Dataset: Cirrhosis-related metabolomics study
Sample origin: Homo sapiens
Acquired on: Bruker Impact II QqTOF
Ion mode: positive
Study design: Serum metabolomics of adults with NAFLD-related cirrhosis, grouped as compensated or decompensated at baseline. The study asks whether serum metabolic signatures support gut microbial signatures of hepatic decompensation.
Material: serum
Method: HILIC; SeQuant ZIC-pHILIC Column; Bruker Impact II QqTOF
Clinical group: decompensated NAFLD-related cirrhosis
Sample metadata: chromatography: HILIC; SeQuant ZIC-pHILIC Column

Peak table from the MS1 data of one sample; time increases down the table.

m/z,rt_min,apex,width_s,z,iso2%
753.938,4.30,1.6e3,59,-,-
791.962,4.30,1.3e3,94,-,-
730.920,4.30,1.2e3,94,-,-
469.363,4.30,1.2e3,35,-,-
983.653,4.30,1.2e3,41,-,-
923.645,4.30,1.2e3,44,-,-
791.760,4.30,1.2e3,53,-,-
835.991,4.30,1.1e3,50,-,-
912.646,4.30,1.1e3,18,-,-
783.757,4.30,1.0e3,30,-,-
779.754,4.30,1.0e3,29,-,-
872.618,4.30,1.0e3,23,-,-
782.763,4.30,1.0e3,32,-,-
772.145,4.30,9.9e2,79,-,-
798.163,4.30,9.7e2,59,-,-
696.996,4.30,9.2e2,23,-,-
713.306,4.30,9.1e2,30,-,-
754.733,4.30,8.5e2,47,-,-
820.782,4.30,8.3e2,44,-,-
685.157,4.30,6.7e2,33,3,-
765.465,4.35,2.0e3,24,-,-
803.569,4.35,1.8e3,76,-,-
751.135,4.35,1.8e3,64,-,-
748.331,4.35,1.7e3,50,-,-
783.554,4.35,1.5e3,88,-,-
786.161,4.35,1.5e3,71,-,-
739.925,4.35,1.5e3,67,-,-
754.137,4.35,1.4e3,123,-,-
716.310,4.35,1.4e3,114,-,-
785.960,4.35,1.4e3,94,-,-
826.787,4.35,1.1e3,68,-,-
876.615,4.35,1.1e3,94,-,-
923.405,4.35,1.1e3,27,2,-
728.519,4.35,1.1e3,85,-,-
742.928,4.35,1.0e3,56,-,-
804.167,4.35,9.8e2,62,-,-
887.377,4.35,9.8e2,23,-,-
812.172,4.35,8.9e2,24,-,-
880.611,4.35,8.6e2,41,-,-
814.574,4.35,8.4e2,41,-,-
812.972,4.35,8.3e2,15,-,-
843.342,4.35,8.2e2,44,-,-
898.133,4.35,8.1e2,73,2,-
931.153,4.35,7.2e2,21,-,-
670.477,4.35,7.2e2,59,-,-
704.333,4.35,7.0e2,35,-,-
689.657,4.35,6.5e2,35,-,-
777.350,4.40,2.0e3,47,-,-
745.332,4.40,1.8e3,73,-,-
780.155,4.40,1.7e3,76,-,-
797.965,4.40,1.7e3,59,-,-
765.538,4.40,1.6e3,15,-,-
754.336,4.40,1.5e3,108,-,-
792.360,4.40,1.4e3,76,-,-
721.913,4.40,1.3e3,42,-,-
742.724,4.40,1.3e3,70,-,-
768.945,4.40,1.3e3,100,-,-
687.490,4.40,1.3e3,114,-,-
757.336,4.40,1.2e3,108,-,-
731.118,4.40,1.2e3,56,-,-
882.623,4.40,1.1e3,91,-,-
809.778,4.40,1.1e3,27,-,-
798.563,4.40,1.1e3,50,-,-
206.144,4.40,1.0e3,38,-,-
415.309,4.40,1.0e3,47,-,-
707.507,4.40,1.0e3,20,-,-
747.338,4.40,9.8e2,12,-,-
366.245,4.40,9.6e2,15,-,-
820.980,4.40,9.6e2,59,-,-
844.400,4.40,9.2e2,88,-,-
927.647,4.40,8.7e2,21,-,-
823.785,4.40,8.6e2,85,-,-
780.955,4.40,8.2e2,76,-,-
803.368,4.40,8.2e2,56,-,-
938.654,4.40,7.6e2,12,-,-
701.307,4.40,7.1e2,33,-,-
806.167,4.40,6.7e2,15,-,-
777.154,4.45,1.7e3,71,-,-
743.301,4.45,1.5e3,23,-,-
754.533,4.45,1.3e3,105,-,-
710.107,4.45,1.3e3,106,-,-
160.101,4.45,1.2e3,44,-,-
453.350,4.45,1.2e3,15,-,-
815.773,4.45,1.2e3,68,-,-
780.752,4.45,1.2e3,135,-,-
751.733,4.45,1.1e3,36,-,-
759.338,4.45,1.0e3,21,-,-
820.988,4.45,1.0e3,36,-,-
853.605,4.45,1.0e3,23,-,-
890.875,4.45,9.9e2,44,-,-
945.659,4.45,9.5e2,44,-,-
844.792,4.45,9.2e2,29,-,-
766.340,4.45,9.2e2,41,-,-
731.018,4.45,8.7e2,82,2,-
856.005,4.45,7.5e2,24,-,-
734.516,4.45,7.4e2,56,-,-
731.315,4.45,7.3e2,18,-,-
721.342,4.45,7.3e2,20,-,-
817.986,4.45,7.1e2,21,-,-
841.796,4.45,7.1e2,47,-,-
